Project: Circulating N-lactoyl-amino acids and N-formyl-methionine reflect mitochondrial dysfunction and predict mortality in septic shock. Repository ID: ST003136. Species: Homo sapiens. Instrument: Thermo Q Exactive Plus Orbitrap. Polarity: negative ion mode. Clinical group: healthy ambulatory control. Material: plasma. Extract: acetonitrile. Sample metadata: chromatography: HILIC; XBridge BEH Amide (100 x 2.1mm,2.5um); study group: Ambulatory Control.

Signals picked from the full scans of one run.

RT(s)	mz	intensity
87	329.176	6.5e5
87	225.060	4.5e5
87	225.070	3.8e5
87	298.247	3.8e5
87	130.066	3.4e5
87	296.231	2.3e5
87	359.187	2.1e5
87	420.211	2.0e5
87	91.030	1.9e5
87	291.125	1.7e5
87	223.134	1.3e5
87	241.108	1.2e5
87	174.056	1.2e5
87	257.212	1.1e5
87	294.216	1.0e5
87	113.061	9.3e4
87	242.985	8.6e4
87	425.364	7.8e4
87	341.270	5.9e4
88	267.197	6.7e5
88	183.103	4.9e5
88	87.045	4.5e5
88	142.051	3.8e5
88	212.075	3.5e5
88	126.017	2.7e5
88	312.823	2.2e5
88	549.453	2.2e5
88	890.591	2.0e5
88	219.139	1.6e5
88	225.077	1.5e5
88	265.181	1.5e5
88	255.197	1.3e5
88	123.902	9.4e4
88	291.197	9.0e4
88	317.161	7.8e4
88	279.124	7.3e4
88	116.934	7.3e4
90	571.437	5.5e5
90	577.485	4.4e5
90	331.192	4.4e5
90	892.607	4.1e5
90	309.171	3.8e5
90	852.614	2.0e5
90	446.219	1.7e5
90	826.594	1.6e5
90	196.025	1.5e5
90	287.223	1.5e5
90	579.499	1.3e5
90	296.223	1.1e5
90	521.421	6.0e4
90	551.468	5.6e4
91	823.561	5.7e5
91	772.529	5.6e5
91	85.004	5.0e5
91	838.561	4.1e5
91	404.208	3.0e5
91	173.072	3.0e5
91	825.579	2.9e5
91	93.035	2.6e5
91	220.147	2.3e5
91	847.560	2.1e5
91	93.401	1.9e5
91	209.118	1.8e5
91	545.421	1.8e5
91	187.055	1.6e5
91	473.364	1.6e5
91	519.406	1.5e5
91	851.597	1.4e5
91	547.437	1.4e5
91	378.192	1.3e5
91	587.432	1.1e5
91	849.576	1.1e5
91	229.181	9.8e4
91	93.512	9.4e4
91	607.458	9.2e4
91	447.349	8.9e4
91	152.986	6.9e4
91	163.113	6.7e4
91	605.443	5.9e4
91	836.543	5.7e4
91	491.374	5.6e4
91	110.025	4.1e4
92	764.522	6.7e5
92	774.544	6.0e5
92	589.448	5.4e5
92	790.538	5.3e5
92	445.333	5.2e5
92	517.390	2.1e5
92	565.448	1.3e5
92	812.545	1.2e5
92	207.103	1.2e5
92	567.463	1.1e5
92	443.317	9.2e4
92	135.056	8.7e4
92	285.207	8.6e4
92	609.474	8.5e4
92	489.359	7.9e4
92	563.432	6.1e4
92	130.931	4.8e4
93	814.561	5.3e5
